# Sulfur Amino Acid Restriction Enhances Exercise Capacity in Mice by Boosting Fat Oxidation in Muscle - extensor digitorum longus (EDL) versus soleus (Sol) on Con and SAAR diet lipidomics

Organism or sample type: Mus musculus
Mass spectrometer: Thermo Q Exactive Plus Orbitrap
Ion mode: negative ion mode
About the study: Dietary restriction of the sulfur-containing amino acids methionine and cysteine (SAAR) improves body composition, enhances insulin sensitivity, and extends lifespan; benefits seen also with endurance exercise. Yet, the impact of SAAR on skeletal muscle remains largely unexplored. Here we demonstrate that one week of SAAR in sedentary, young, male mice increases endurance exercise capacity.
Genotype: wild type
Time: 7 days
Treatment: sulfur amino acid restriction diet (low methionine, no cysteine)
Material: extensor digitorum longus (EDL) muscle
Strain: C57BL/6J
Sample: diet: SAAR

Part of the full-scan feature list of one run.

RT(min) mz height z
13.87 409.311 1.5e7 1
13.89 789.522 1.6e6 -
13.91 854.571 4.2e6 1
13.91 812.523 3.5e6 1
13.91 680.318 2.4e6 1
13.94 790.536 2.3e6 1
13.94 804.578 1.7e6 1
13.94 797.603 8.7e5 1
13.96 719.587 5.5e6 1
13.96 813.597 1.1e6 1
13.96 834.530 9.1e5 1
13.98 890.591 1.6e7 1
13.98 751.695 1.2e6 1
13.98 763.167 8.4e5 1
14.01 762.508 1.8e8 1
14.01 761.834 1.1e6 1
14.03 866.587 4.1e7 1
14.05 789.612 1.8e7 1
14.05 515.410 1.2e6 1
14.08 700.325 9.3e7 1
14.08 771.662 5.6e6 1
14.08 714.508 4.6e6 1
14.08 774.637 1.9e6 1
14.08 844.512 1.8e6 1
14.08 748.616 1.1e6 1
14.08 516.288 9.7e5 1
14.08 676.280 9.3e5 1
14.10 738.509 7.8e6 1
14.10 452.094 4.1e6 1
14.10 312.291 1.8e6 1
14.10 686.310 1.1e6 -
14.10 640.304 1.0e6 1
14.10 703.299 9.8e5 1
14.12 770.513 4.6e6 1
14.15 842.590 1.6e7 1
14.15 682.335 2.5e6 1
14.17 792.576 4.5e7 1
14.19 761.633 3.7e6 1
14.19 409.405 3.3e6 1
14.19 523.310 9.9e5 1
14.19 621.583 9.5e5 1
14.21 788.524 1.1e8 1
14.21 848.581 1.1e7 1
14.21 739.658 6.3e6 1
14.21 878.592 4.8e6 1
14.21 870.527 1.6e6 1
14.21 830.591 1.3e6 1
14.26 339.327 2.0e7 1
14.26 765.528 7.4e6 -
14.26 740.524 4.0e6 1
14.28 854.593 1.3e6 1
14.28 824.581 1.2e6 1
14.28 804.294 9.6e5 1
14.28 800.582 8.7e5 1
14.31 838.539 9.0e6 1
14.33 591.572 2.7e6 1
14.33 590.286 8.6e5 1
14.35 818.592 1.3e8 1
14.35 804.578 1.0e6 1
14.35 744.555 9.5e5 1
14.38 900.594 3.0e6 1
14.38 794.548 2.1e6 1
14.38 821.565 8.2e5 1
14.42 517.426 1.1e7 1
14.42 850.594 2.0e6 -
14.45 423.421 2.0e6 1
14.49 776.523 7.9e6 1
14.49 814.540 1.8e6 1
14.49 803.629 1.2e6 1
14.49 851.599 1.2e6 1
14.52 746.513 2.0e8 1
14.52 828.516 3.7e6 1
14.52 747.166 1.2e6 1
14.54 694.271 2.4e7 1
14.54 421.227 4.1e6 1
14.54 311.169 3.8e6 1
14.54 325.184 3.3e6 1
14.54 721.289 3.3e6 1
14.54 339.200 2.4e6 1
14.54 297.153 2.0e6 1
14.54 265.148 2.0e6 1
14.54 914.532 9.7e5 1
14.54 718.933 9.0e5 1
14.56 718.316 1.5e8 1
14.56 722.513 1.2e7 1
14.56 698.514 3.8e6 1
14.56 312.291 3.2e6 1
14.56 577.448 1.0e6 1
14.58 716.525 7.2e6 1
14.58 715.615 3.6e6 1
14.58 699.620 1.2e6 1
14.61 776.581 1.1e6 1
14.63 596.526 2.7e6 1
14.65 892.607 8.1e7 1
14.65 772.529 3.4e7 1
14.65 974.610 2.2e6 1
14.65 868.565 1.5e6 1
14.68 844.608 2.8e7 1
14.68 814.333 1.8e6 1
14.72 868.608 2.3e7 1
